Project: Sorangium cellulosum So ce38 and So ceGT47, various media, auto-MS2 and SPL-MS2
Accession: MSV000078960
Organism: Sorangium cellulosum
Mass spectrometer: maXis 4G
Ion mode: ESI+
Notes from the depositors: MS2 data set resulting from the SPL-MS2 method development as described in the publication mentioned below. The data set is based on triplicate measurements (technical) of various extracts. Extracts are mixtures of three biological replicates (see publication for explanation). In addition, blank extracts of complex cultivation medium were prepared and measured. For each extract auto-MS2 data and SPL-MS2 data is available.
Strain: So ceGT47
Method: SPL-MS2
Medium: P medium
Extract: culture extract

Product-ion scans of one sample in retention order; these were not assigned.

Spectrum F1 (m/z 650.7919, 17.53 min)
268.2629 ... 59
509.4919 ... 1000
510.4948 ... 310
511.4968 ... 118

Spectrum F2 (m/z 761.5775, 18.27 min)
221.1894 ... 74
300.2671 ... 81
413.2673 ... 70
548.2900 ... 73
552.5116 ... 114
570.5234 ... 1000
571.5265 ... 368
584.4962 ... 78
588.5319 ... 965
589.5359 ... 564
590.5335 ... 107
602.5186 ... 71
619.5504 ... 119
620.5193 ... 249
650.5117 ... 204
660.5366 ... 96
711.5375 ... 91
713.5577 ... 86

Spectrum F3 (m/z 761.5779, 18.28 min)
283.2401 ... 72
301.2505 ... 90
318.2772 ... 97
413.2692 ... 67
552.5152 ... 145
570.5222 ... 900
571.5257 ... 283
588.5329 ... 1000
589.5358 ... 386
590.5336 ... 84
602.5090 ... 91
620.5229 ... 112
621.5286 ... 81
650.5065 ... 128
660.5341 ... 88
713.5583 ... 79
729.5538 ... 74
761.5779 ... 80

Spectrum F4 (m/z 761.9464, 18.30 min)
318.2784 ... 126
413.2647 ... 94
552.5116 ... 156
570.5227 ... 821
571.5253 ... 333
572.5334 ... 85
588.5330 ... 1000
589.5367 ... 330
590.5355 ... 107
600.5333 ... 58
602.5161 ... 81
602.5463 ... 70
604.5275 ... 60
620.5186 ... 123
621.5230 ... 77
622.5230 ... 96
650.5085 ... 129
660.5322 ... 106

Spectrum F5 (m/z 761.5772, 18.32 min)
221.1909 ... 90
464.3678 ... 78
552.5112 ... 133
553.5172 ... 83
570.5225 ... 880
571.5256 ... 422
572.5291 ... 75
588.5328 ... 1000
589.5367 ... 313
590.5423 ... 131
602.5081 ... 90
602.5486 ... 85
620.5228 ... 95
622.5132 ... 74
660.5290 ... 72
661.5331 ... 72
711.5425 ... 103
713.5481 ... 78

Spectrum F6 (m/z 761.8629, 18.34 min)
221.1878 ... 88
318.2776 ... 102
552.5115 ... 170
553.5084 ... 67
570.5215 ... 883
571.5255 ... 399
572.5311 ... 72
588.5341 ... 1000
589.5359 ... 528
590.5368 ... 129
602.5430 ... 73
620.5252 ... 71
622.5211 ... 135
660.5294 ... 108
668.5016 ... 67
711.5380 ... 79
713.5516 ... 77
729.5507 ... 77

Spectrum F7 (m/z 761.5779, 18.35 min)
283.2425 ... 97
318.2784 ... 154
552.5139 ... 158
568.5065 ... 139
570.4877 ... 130
570.5240 ... 1000
571.5247 ... 371
572.5271 ... 212
586.5237 ... 141
588.5331 ... 969
589.5360 ... 473
590.5320 ... 103
620.5228 ... 115
622.5161 ... 213
711.5408 ... 135
713.5564 ... 83
714.5508 ... 89
761.5707 ... 104

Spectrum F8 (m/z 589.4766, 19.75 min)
270.2787 ... 92
285.2588 ... 84
294.2799 ... 57
302.2846 ... 274
303.2861 ... 73
306.2768 ... 56
320.2950 ... 83
328.2521 ... 56
337.3225 ... 56
535.4986 ... 53
563.5374 ... 94
573.5330 ... 73
574.5345 ... 86
585.5192 ... 161
586.5248 ... 548
587.5289 ... 420
589.4774 ... 1000

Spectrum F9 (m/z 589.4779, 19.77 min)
207.2105 ... 43
270.2753 ... 49
285.2558 ... 80
302.2850 ... 114
320.2905 ... 67
561.5312 ... 47
585.5198 ... 121
586.5251 ... 550
587.4644 ... 78
587.5268 ... 247
589.4781 ... 1000

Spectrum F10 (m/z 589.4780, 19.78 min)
270.2781 ... 56
285.2548 ... 80
302.2842 ... 79
320.2930 ... 66
549.4844 ... 42
561.5360 ... 99
563.5376 ... 41
572.5358 ... 57
573.5372 ... 60
579.5297 ... 41
585.5148 ... 187
586.5240 ... 551
587.4659 ... 79
587.5273 ... 236
589.4779 ... 1000

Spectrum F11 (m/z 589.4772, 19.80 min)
207.2050 ... 87
270.2788 ... 101
285.2578 ... 79
302.2828 ... 179
303.2853 ... 56
304.2892 ... 57
320.2949 ... 115
554.5236 ... 54
561.5288 ... 73
563.5304 ... 94
564.5493 ... 52
585.5225 ... 89
586.3770 ... 58
586.5253 ... 606
587.4557 ... 136
587.5254 ... 241
589.4796 ... 1000

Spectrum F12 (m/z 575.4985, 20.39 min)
304.2979 ... 153
306.2775 ... 81
308.2925 ... 64
325.3229 ... 47
561.5293 ... 119
573.4859 ... 67
573.5185 ... 45
575.4991 ... 1000

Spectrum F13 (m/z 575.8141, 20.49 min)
304.2980 ... 882
308.2911 ... 445
529.4229 ... 1000
530.4279 ... 664
573.5207 ... 625

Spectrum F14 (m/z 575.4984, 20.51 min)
529.4202 ... 85
536.1678 ... 52
552.4960 ... 48
573.4828 ... 167
573.5242 ... 66
575.4988 ... 1000
